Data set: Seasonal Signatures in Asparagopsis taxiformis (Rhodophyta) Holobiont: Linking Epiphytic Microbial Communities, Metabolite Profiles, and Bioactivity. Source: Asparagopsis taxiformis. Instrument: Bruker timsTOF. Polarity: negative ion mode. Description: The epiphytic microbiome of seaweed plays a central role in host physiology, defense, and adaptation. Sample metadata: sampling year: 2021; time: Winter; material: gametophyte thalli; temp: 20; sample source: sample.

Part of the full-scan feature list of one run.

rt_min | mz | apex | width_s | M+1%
12.19 | 522.806 | 2.7e3 | 34 | -
12.19 | 540.821 | 2.5e3 | 33 | -
12.19 | 746.745 | 1.8e3 | 16 | -
12.19 | 482.872 | 1.8e3 | 29 | -
12.19 | 534.818 | 1.6e3 | 20 | -
12.19 | 732.754 | 1.6e3 | 13 | -
12.21 | 685.776 | 2.9e3 | 18 | -
12.21 | 628.771 | 2.8e3 | 26 | -
12.21 | 310.935 | 2.6e3 | 43 | -
12.21 | 587.800 | 2.5e3 | 22 | 60
12.23 | 930.691 | 2.8e3 | 22 | -
12.23 | 364.877 | 1.5e3 | 31 | -
12.23 | 362.891 | 1.4e3 | 13 | -
12.23 | 690.761 | 1.3e3 | 7 | -
12.23 | 649.763 | 1.2e3 | 12 | -
12.25 | 166.957 | 2.0e3 | 49 | -
12.26 | 555.809 | 1.8e3 | 17 | -
12.26 | 402.868 | 1.7e3 | 23 | -
12.31 | 142.996 | 2.0e3 | 53 | -
12.33 | 670.756 | 2.3e3 | 33 | -
12.33 | 596.785 | 1.9e3 | 22 | -
12.33 | 449.844 | 1.6e3 | 20 | -
12.35 | 381.873 | 1.6e3 | 10 | -
12.37 | 270.943 | 2.2e3 | 67 | -
12.37 | 638.772 | 1.2e3 | 9 | -
12.38 | 396.862 | 2.0e3 | 29 | -
12.38 | 500.817 | 1.5e3 | 8 | -
12.38 | 184.968 | 1.3e3 | 31 | -
12.38 | 393.858 | 1.2e3 | 9 | -
12.40 | 204.971 | 1.7e3 | 59 | -
12.40 | 376.867 | 1.6e3 | 19 | -
12.42 | 404.852 | 1.1e3 | 4 | -
12.45 | 564.792 | 2.0e3 | 46 | -
12.45 | 476.837 | 1.8e3 | 31 | -
12.47 | 446.841 | 1.5e3 | 17 | -
12.49 | 426.842 | 1.4e3 | 11 | -
12.54 | 436.844 | 3.0e3 | 48 | -
12.55 | 304.901 | 1.9e3 | 39 | -
12.59 | 340.878 | 1.5e3 | 9 | -
12.59 | 222.916 | 1.4e3 | 7 | -
12.61 | 330.881 | 2.5e3 | 42 | -
12.61 | 364.872 | 1.4e3 | 7 | -
12.62 | 386.847 | 1.4e3 | 24 | -
12.67 | 406.849 | 1.1e3 | 7 | -
12.69 | 452.817 | 1.5e3 | 30 | -
12.81 | 158.944 | 1.9e3 | 77 | -
12.83 | 198.937 | 1.7e3 | 41 | -
12.85 | 362.840 | 1.3e3 | 9 | -
12.86 | 388.840 | 1.5e3 | 26 | -
12.88 | 172.958 | 1.6e3 | 31 | -
12.93 | 300.885 | 1.7e3 | 48 | -
12.98 | 420.824 | 1.4e3 | 14 | -
12.98 | 340.859 | 1.2e3 | 11 | -
13.05 | 220.900 | 1.8e3 | 52 | -
13.05 | 198.918 | 1.6e3 | 36 | -
13.07 | 260.893 | 2.5e3 | 52 | -
13.14 | 201.026 | 1.2e3 | 14 | -
13.38 | 217.003 | 2.4e3 | 60 | -
13.38 | 346.847 | 1.5e3 | 22 | -
13.48 | 304.901 | 1.5e3 | 20 | -
13.50 | 204.971 | 1.7e3 | 47 | -
13.50 | 156.943 | 1.3e3 | 16 | -
13.51 | 198.937 | 1.3e3 | 11 | -
13.53 | 364.873 | 1.6e3 | 14 | -
13.55 | 436.843 | 1.8e3 | 27 | -
13.55 | 397.860 | 1.2e3 | 6 | -
13.60 | 270.943 | 1.7e3 | 46 | -
13.60 | 458.828 | 1.5e3 | 14 | -
13.62 | 500.816 | 1.6e3 | 38 | -
13.62 | 367.883 | 1.6e3 | 11 | -
13.63 | 310.936 | 1.9e3 | 37 | -
13.63 | 347.887 | 1.9e3 | 23 | -
13.67 | 299.045 | 3.1e3 | 16 | -
13.67 | 376.907 | 1.7e3 | 37 | -
13.69 | 321.082 | 1.6e3 | 5 | -
13.69 | 578.954 | 1.5e3 | 6 | -
13.71 | 512.981 | 1.8e3 | 7 | -
13.71 | 343.063 | 1.6e3 | 6 | -
13.71 | 472.989 | 1.6e3 | 7 | -
13.71 | 341.044 | 1.5e3 | 5 | -
13.73 | 407.017 | 2.6e3 | 9 | -
13.81 | 456.835 | 2.2e3 | 33 | -
13.81 | 166.958 | 2.1e3 | 46 | -
13.81 | 288.888 | 1.7e3 | 53 | -
13.81 | 246.943 | 1.6e3 | 25 | -
13.83 | 284.868 | 1.6e3 | 18 | -
13.84 | 394.852 | 3.1e3 | 47 | -
13.84 | 434.849 | 2.5e3 | 35 | -
13.84 | 416.900 | 1.4e3 | 21 | -
13.84 | 546.826 | 1.3e3 | 16 | -
13.86 | 506.833 | 2.8e3 | 34 | -
13.86 | 157.124 | 2.0e3 | 4 | -
13.86 | 612.797 | 1.9e3 | 25 | -
13.86 | 522.807 | 1.3e3 | 7 | -
13.88 | 416.842 | 3.3e3 | 36 | -
13.88 | 458.828 | 1.4e3 | 16 | -
13.88 | 367.883 | 1.3e3 | 6 | -
13.90 | 184.968 | 1.5e3 | 30 | -
13.91 | 244.875 | 3.0e3 | 40 | -
13.91 | 209.155 | 3.0e3 | 4 | -
13.93 | 178.903 | 2.2e3 | 48 | -
13.98 | 206.155 | 3.0e3 | 4 | -
13.98 | 392.856 | 1.6e3 | 26 | -
14.00 | 116.962 | 1.2e3 | 8 | -
14.05 | 156.921 | 1.3e3 | 14 | -
14.15 | 339.201 | 3.0e3 | 5 | -
14.17 | 274.181 | 2.2e3 | 4 | -
14.24 | 119.947 | 1.6e3 | 44 | -
14.29 | 443.142 | 2.1e3 | 34 | -
14.33 | 327.180 | 1.6e3 | 22 | -
14.33 | 162.960 | 1.5e3 | 4 | -
14.36 | 366.166 | 2.8e3 | 31 | -
14.38 | 116.973 | 1.8e3 | 47 | -
14.39 | 390.312 | 2.9e3 | 37 | -
14.39 | 343.268 | 1.8e3 | 28 | -
14.39 | 307.196 | 1.8e3 | 33 | -
14.39 | 489.269 | 1.5e3 | 34 | -
14.41 | 419.152 | 2.0e3 | 23 | -
14.41 | 156.955 | 1.8e3 | 48 | -
14.41 | 240.079 | 1.4e3 | 22 | -
14.43 | 519.391 | 2.7e3 | 23 | -
14.43 | 510.365 | 2.6e3 | 27 | -
14.43 | 617.483 | 2.0e3 | 25 | -
14.45 | 533.352 | 2.9e3 | 34 | 53
14.45 | 453.271 | 2.7e3 | 26 | -
14.45 | 467.231 | 2.6e3 | 36 | -
14.45 | 375.294 | 2.4e3 | 29 | -
14.45 | 679.549 | 1.8e3 | 23 | -
14.45 | 367.165 | 1.7e3 | 19 | -
14.45 | 336.327 | 1.3e3 | 12 | -
14.46 | 587.340 | 1.6e3 | 10 | -
14.46 | 116.962 | 1.5e3 | 30 | -
14.48 | 172.958 | 2.6e3 | 46 | -
14.48 | 325.312 | 2.4e3 | 11 | -
14.48 | 100.934 | 2.2e3 | 33 | -
14.48 | 468.289 | 1.9e3 | 30 | -
14.48 | 261.060 | 1.6e3 | 51 | -
14.50 | 312.291 | 2.3e3 | 50 | -
14.50 | 213.186 | 2.3e3 | 7 | -
14.50 | 465.225 | 2.1e3 | 28 | -
14.50 | 701.594 | 2.0e3 | 30 | -
14.51 | 677.550 | 3.1e3 | 28 | 62
14.51 | 641.573 | 2.3e3 | 32 | -
14.51 | 221.067 | 1.8e3 | 47 | -
14.51 | 690.283 | 1.3e3 | 15 | -
14.53 | 535.213 | 1.2e3 | 14 | -
14.55 | 469.239 | 1.9e3 | 48 | -
14.67 | 134.895 | 2.9e3 | 51 | -
14.69 | 299.045 | 1.4e3 | 21 | -
